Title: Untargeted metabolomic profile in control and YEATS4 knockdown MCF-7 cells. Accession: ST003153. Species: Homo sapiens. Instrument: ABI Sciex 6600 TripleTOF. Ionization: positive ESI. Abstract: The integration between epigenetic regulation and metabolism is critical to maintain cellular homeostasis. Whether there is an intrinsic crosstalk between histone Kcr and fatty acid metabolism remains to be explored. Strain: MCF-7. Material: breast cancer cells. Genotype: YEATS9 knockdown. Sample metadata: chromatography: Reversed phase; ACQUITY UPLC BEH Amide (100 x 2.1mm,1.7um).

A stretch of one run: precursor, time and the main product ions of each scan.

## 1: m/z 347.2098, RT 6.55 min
73.9360[195]
84.0817[487]
88.0436[292]
98.9846[390]
101.0718[195]
102.0576[195]
129.1077[1000]
130.0547[292]
156.0725[390]
276.1773[390]

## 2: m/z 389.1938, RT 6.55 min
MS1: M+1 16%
70.0667[1000]
88.0410[346]
100.0389[225]
112.0905[348]
116.0742[642]
155.0873[225]
158.0981[420]
175.1263[928]
255.1196[264]
273.1286[422]

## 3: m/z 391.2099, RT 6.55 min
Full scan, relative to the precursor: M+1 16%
60.0457[203]
70.0679[278]
112.0905[147]
115.0906[167]
158.0963[269]
175.1245[343]
199.0780[184]
245.1337[452]
373.1943[214]
391.2139[1000]

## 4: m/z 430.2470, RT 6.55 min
70.0655[96]
116.0757[96]
122.0746[322]
123.0750[194]
129.1045[876]
156.0620[160]
186.1291[1000]
297.1608[265]
301.1302[264]
391.2028[300]

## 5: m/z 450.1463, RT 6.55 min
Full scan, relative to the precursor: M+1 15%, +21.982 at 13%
70.0655[400]
91.0370[400]
122.0761[400]
126.0268[800]
156.0848[400]
168.0356[800]
169.1067[400]
252.0647[1000]
270.0760[1000]
288.0834[600]

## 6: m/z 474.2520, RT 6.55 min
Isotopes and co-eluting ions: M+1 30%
46.0644[400]
129.1077[1000]
169.8623[400]
215.0697[400]
230.1650[600]
254.1104[400]
260.1794[400]
264.1592[400]
270.0736[400]
271.1371[400]

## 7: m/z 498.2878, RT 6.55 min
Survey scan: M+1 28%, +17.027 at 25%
51.9197[53]
70.0690[53]
73.0709[53]
86.1041[53]
213.1223[106]
286.1640[160]
401.2286[106]
474.2534[160]
480.2556[106]
498.2879[1000]

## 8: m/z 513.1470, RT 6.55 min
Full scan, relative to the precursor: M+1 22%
70.0667[268]
136.0622[268]
184.0871[403]
206.0625[403]
250.1050[671]
264.0564[1000]
360.0710[537]
378.0944[268]
454.0743[537]
513.1415[843]

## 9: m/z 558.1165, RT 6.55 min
167.0497[69]
180.0970[173]
181.1055[69]
210.0580[69]
267.0681[69]
314.0324[69]
458.0991[244]
501.0807[69]
513.0906[69]
558.1176[1000]

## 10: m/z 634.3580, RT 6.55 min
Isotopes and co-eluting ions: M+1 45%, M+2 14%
59.0458[19]
64.0482[19]
96.0866[19]
112.1411[19]
134.0419[19]
258.1070[37]
514.3297[94]
558.1209[94]
616.3426[37]
634.3535[1000]

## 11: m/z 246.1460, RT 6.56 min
60.0577[103]
70.0667[1000]
71.0702[229]
112.0921[128]
114.0692[55]
115.0907[73]
116.0743[154]
130.0997[55]
158.0946[182]
175.1245[322]

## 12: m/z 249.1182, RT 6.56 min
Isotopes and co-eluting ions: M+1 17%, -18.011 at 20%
56.0545[96]
70.0679[160]
71.0702[64]
74.0618[268]
84.0470[1000]
102.0591[128]
120.0659[96]
130.0532[128]
140.0799[96]
186.0813[96]

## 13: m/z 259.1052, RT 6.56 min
61.0859[104]
86.0963[138]
87.1020[193]
98.9860[138]
104.1109[372]
105.1142[1000]
125.0050[333]
126.0095[138]
166.0721[104]
185.0819[138]

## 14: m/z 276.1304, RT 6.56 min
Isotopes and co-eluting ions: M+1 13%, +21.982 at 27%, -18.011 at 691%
44.0505[108]
56.0503[54]
83.0630[219]
84.0457[1000]
101.0733[97]
102.0591[67]
129.0710[81]
130.0564[281]
148.0648[146]
258.1161[90]

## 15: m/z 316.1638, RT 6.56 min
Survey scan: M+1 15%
70.0667[1000]
141.1081[229]
148.0665[91]
169.0994[56]

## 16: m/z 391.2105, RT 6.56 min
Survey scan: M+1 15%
60.0436[137]
70.0667[273]
130.0644[153]
149.0257[182]
158.0999[293]
175.1227[423]
199.0780[157]
245.1338[276]
373.1917[141]
391.2113[1000]

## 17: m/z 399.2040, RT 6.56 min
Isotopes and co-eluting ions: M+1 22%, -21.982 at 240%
70.0667[1000]
97.0299[212]
102.0562[239]
116.0758[440]
136.0639[436]
155.0839[829]
227.1072[456]
250.1029[520]
284.1327[864]
391.2086[215]

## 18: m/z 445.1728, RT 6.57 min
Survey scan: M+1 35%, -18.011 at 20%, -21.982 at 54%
70.0667[71]
123.0564[106]
129.1045[285]
130.1093[71]
243.1027[177]
284.1374[106]
325.1191[106]
427.1530[177]
428.1499[141]
445.1763[1000]

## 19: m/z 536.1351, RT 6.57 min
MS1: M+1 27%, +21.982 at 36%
147.0695[188]
204.0361[188]
258.0642[251]
260.0797[313]
281.0591[1000]
333.0759[636]
358.0685[499]
415.0924[251]
433.1077[188]
445.1852[188]

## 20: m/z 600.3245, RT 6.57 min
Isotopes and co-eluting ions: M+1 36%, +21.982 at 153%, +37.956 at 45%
169.1068[76]
214.1269[152]
258.1161[76]
281.0661[76]
285.1641[191]
298.1454[76]
316.1580[1000]
382.2404[76]
387.2160[114]
453.2752[152]

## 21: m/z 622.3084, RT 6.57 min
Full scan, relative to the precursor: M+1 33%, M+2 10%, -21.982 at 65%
129.1093[11]
177.8897[11]
189.9081[11]
269.9976[11]
274.1632[11]
280.0845[11]
316.1730[33]
493.2564[33]
600.3256[22]
622.3060[1000]

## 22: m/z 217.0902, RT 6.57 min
45.0363[250]
55.0531[250]
82.9964[250]
87.0496[250]
98.9763[1000]
101.0592[250]
106.0572[250]
111.0500[250]
127.0797[500]
155.0804[750]

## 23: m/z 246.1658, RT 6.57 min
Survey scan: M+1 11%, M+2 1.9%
44.0524[76]
60.0577[71]
70.0667[1000]
71.0667[86]
112.0921[89]
116.0743[126]
158.0999[153]
170.0877[61]
175.1245[177]
246.1691[42]

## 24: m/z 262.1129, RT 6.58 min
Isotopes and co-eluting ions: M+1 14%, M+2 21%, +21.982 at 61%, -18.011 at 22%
70.0655[474]
84.0521[284]
86.0989[379]
88.0410[284]
102.0577[284]
130.0564[284]
136.0442[745]
157.0696[284]
182.0525[284]
184.9710[1000]

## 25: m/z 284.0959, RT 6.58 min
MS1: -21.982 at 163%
70.0644[750]
86.0989[1000]
91.0612[500]
110.0732[1000]
125.0097[500]
136.0623[750]
138.0184[500]
151.0570[500]
155.0489[500]
156.0796[500]

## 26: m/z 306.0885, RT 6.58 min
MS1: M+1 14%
74.0606[690]
76.0390[286]
84.0470[729]
85.0394[312]
92.0172[225]
113.0404[260]
130.0532[1000]
131.0504[385]
177.0379[775]
181.0659[228]

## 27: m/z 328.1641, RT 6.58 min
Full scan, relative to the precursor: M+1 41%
70.0667[1000]
84.0431[195]
98.9860[195]
110.0732[390]
131.0471[292]
156.0796[292]
167.0933[292]
185.0934[805]
231.0999[390]
310.0580[292]

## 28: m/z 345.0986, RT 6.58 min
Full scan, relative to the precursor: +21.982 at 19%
70.0679[222]
81.0339[222]
114.0032[222]
199.0206[538]
226.0833[222]
253.0319[296]
278.0865[222]
283.0558[296]
310.0530[1000]
345.0962[907]

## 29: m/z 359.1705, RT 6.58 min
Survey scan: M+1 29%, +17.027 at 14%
70.0655[1000]
84.0457[67]
101.0747[67]
102.0548[67]
116.0758[67]
127.0877[135]
152.0813[67]
155.0856[253]
187.0833[135]
222.0799[101]

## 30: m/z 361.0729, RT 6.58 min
70.0644[750]
76.0402[500]
112.0921[500]
127.0908[500]
134.0664[500]
136.0639[500]
140.0849[750]
146.0623[500]
156.0813[500]
343.1878[1000]

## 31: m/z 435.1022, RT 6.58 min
142.0378[160]
223.1199[80]
252.1139[80]
270.1569[80]
304.1889[240]
330.0537[240]
348.0762[160]
361.2000[160]
390.0808[160]
435.0959[1000]

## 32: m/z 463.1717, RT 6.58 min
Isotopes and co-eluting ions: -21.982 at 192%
173.0403[256]
251.1085[427]
287.1302[342]
336.1454[342]
342.0354[256]
401.1781[256]
419.1942[1000]
435.1164[256]
446.1375[256]
463.1696[667]

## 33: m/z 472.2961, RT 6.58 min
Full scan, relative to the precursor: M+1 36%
70.0667[281]
84.0831[130]
129.1045[1000]
147.1172[130]
183.1597[216]
226.1192[312]
244.1402[293]
262.1486[796]
326.1817[409]
375.2470[130]

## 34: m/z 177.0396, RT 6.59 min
41.0280[35]
70.0690[603]
71.0726[1000]
74.0291[70]
85.0420[233]
88.0423[70]
99.0629[70]
114.0752[192]
115.0635[70]
134.1038[104]

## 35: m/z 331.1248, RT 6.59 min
98.9860[168]
128.0336[503]
138.0563[179]
143.0344[117]
144.0717[147]
156.0831[147]
226.0790[1000]
244.0897[244]
286.0999[166]
287.1324[147]

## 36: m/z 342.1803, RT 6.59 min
70.0667[1000]
83.0629[83]
97.0326[124]
98.9832[124]
116.0712[341]
199.1137[442]
226.0726[124]
227.1050[206]
245.1227[206]
331.1217[124]

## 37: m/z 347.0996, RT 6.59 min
70.0690[1000]
84.0856[500]
87.0548[500]
116.0742[500]
130.0548[500]
183.1273[500]
185.0417[500]
246.1646[750]
254.8840[500]
347.1041[750]

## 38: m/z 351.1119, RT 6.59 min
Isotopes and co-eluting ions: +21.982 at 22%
74.0061[115]
76.0218[396]
84.0457[216]
119.0317[1000]
144.0160[144]
162.0257[403]
177.0378[246]
179.0575[425]
204.0501[217]
222.0609[227]

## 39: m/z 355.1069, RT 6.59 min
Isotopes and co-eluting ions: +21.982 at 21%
84.0495[481]
110.0732[241]
119.0333[361]
123.0267[361]
124.0076[1000]
130.0483[361]
179.0593[361]
181.0696[481]
209.0307[602]
217.0342[361]

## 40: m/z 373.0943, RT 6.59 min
70.0690[97]
84.0830[336]
116.0727[61]
127.0892[61]
129.1077[1000]
155.0856[66]
175.1245[48]
181.1018[48]
216.1448[48]
240.1447[149]

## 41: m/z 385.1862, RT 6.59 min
70.0655[249]
84.0843[95]
88.0239[191]
97.0299[95]
116.0727[351]
129.1061[238]
134.0289[828]
136.0655[1000]
270.1199[238]
298.1234[143]

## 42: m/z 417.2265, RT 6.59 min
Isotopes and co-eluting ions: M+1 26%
70.0726[133]
102.0605[200]
112.0876[133]
136.0639[200]
158.0999[266]
175.1245[333]
269.1368[200]
287.1443[200]
399.2128[200]
417.2253[1000]

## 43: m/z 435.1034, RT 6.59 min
49.9876[76]
57.9955[76]
72.0247[76]
80.0111[76]
128.9241[76]
330.0638[152]
339.1150[152]
348.0683[152]
417.2368[152]
435.1075[1000]

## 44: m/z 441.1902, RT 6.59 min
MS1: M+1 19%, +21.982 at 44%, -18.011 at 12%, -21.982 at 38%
70.0667[155]
101.0747[155]
130.0531[651]
146.0860[155]
147.0797[1000]
189.0916[155]
208.0666[155]
225.0974[523]
273.1240[311]
291.1208[233]

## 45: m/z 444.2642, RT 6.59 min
70.0679[80]
129.1077[1000]
130.0515[80]
183.0855[80]
200.1482[160]
212.1530[80]
216.1386[80]
311.1799[120]
329.2039[120]
444.2663[312]

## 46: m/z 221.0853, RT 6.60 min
46.9857[130]
60.0458[1000]
61.0299[130]
70.0303[130]
74.0280[261]
88.0239[391]
151.8717[261]
160.0782[261]
189.0975[391]
204.1285[261]

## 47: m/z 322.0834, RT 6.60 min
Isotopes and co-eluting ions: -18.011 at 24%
44.0496[372]
56.0535[372]
84.0444[1000]
90.0568[372]
129.0710[372]
130.0564[558]
147.0287[372]
148.0477[372]
155.0892[743]
175.0242[558]

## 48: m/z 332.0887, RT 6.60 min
81.0364[262]
136.0656[1000]
227.0861[31]

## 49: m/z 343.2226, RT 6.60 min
70.0667[1000]
98.0612[135]
112.0921[203]
126.0600[135]
129.1078[135]
136.0656[612]
157.1172[135]
187.1199[203]
326.1919[203]
343.2243[270]

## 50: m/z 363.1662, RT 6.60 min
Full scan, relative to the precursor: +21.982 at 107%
60.0828[301]
84.0470[602]
101.0747[452]
102.0591[1000]
106.0529[452]
129.0742[753]
130.0532[301]
187.0776[753]
217.0902[602]
286.0168[452]

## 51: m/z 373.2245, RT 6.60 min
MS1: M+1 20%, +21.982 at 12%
70.0667[170]
84.0831[281]
101.1101[58]
102.0577[78]
116.0728[58]
129.1078[1000]
136.0639[97]
175.1208[78]
198.0918[78]
210.1396[58]

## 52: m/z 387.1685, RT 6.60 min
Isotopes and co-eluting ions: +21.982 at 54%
60.0817[39]
70.0679[39]
86.0950[65]
125.0034[65]
129.1093[52]
136.0672[39]
184.0815[1000]
328.0347[39]
346.0577[65]

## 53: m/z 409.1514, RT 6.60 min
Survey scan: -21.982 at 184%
71.0856[58]
86.1015[116]
132.9962[58]
146.9843[418]
184.0776[232]
226.0812[1000]
292.9919[116]
345.1772[116]
368.0351[232]
409.1526[232]

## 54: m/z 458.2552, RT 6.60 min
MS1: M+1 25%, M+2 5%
70.0656[39]
116.0758[61]
172.1081[32]
197.1080[107]
255.1557[44]
308.1555[41]
315.1867[36]
343.1905[132]
361.1921[137]
458.2588[1000]

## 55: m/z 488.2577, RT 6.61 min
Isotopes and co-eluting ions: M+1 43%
70.0667[506]
141.1048[506]
169.1031[506]
175.1190[379]
197.1120[506]
240.1427[719]
249.1216[379]
302.1531[506]
341.1913[970]
458.2588[1000]

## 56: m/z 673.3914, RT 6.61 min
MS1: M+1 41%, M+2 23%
70.0620[31]
124.0280[31]
162.9843[63]
199.7688[31]
238.8486[31]
366.0857[63]
470.2468[63]
488.2596[63]
629.3588[94]
673.3912[1000]

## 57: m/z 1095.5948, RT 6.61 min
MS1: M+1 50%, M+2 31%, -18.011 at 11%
99.8507[38]
196.7767[38]
199.7648[38]
213.0794[38]
233.0718[38]
238.9898[38]
512.6962[76]
673.4022[363]
673.8143[76]
1095.5991[1000]

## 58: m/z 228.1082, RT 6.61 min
81.0528[160]
84.0470[240]
95.0590[160]
110.0747[897]
111.0781[1000]
122.0762[240]
123.0782[240]
136.0902[319]
156.0849[240]
157.0891[240]

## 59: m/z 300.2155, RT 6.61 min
41.0433[83]
67.0565[166]
70.0679[1000]
97.0770[166]
98.0626[166]
111.0781[166]
112.0906[166]
203.1097[416]
241.1674[416]
255.1557[166]

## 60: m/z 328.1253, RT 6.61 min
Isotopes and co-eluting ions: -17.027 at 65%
70.0667[1000]
98.9875[255]
110.0732[255]
116.0743[255]
156.0831[170]
181.0584[170]
185.0992[255]
196.0676[339]
283.1008[339]
328.1289[255]
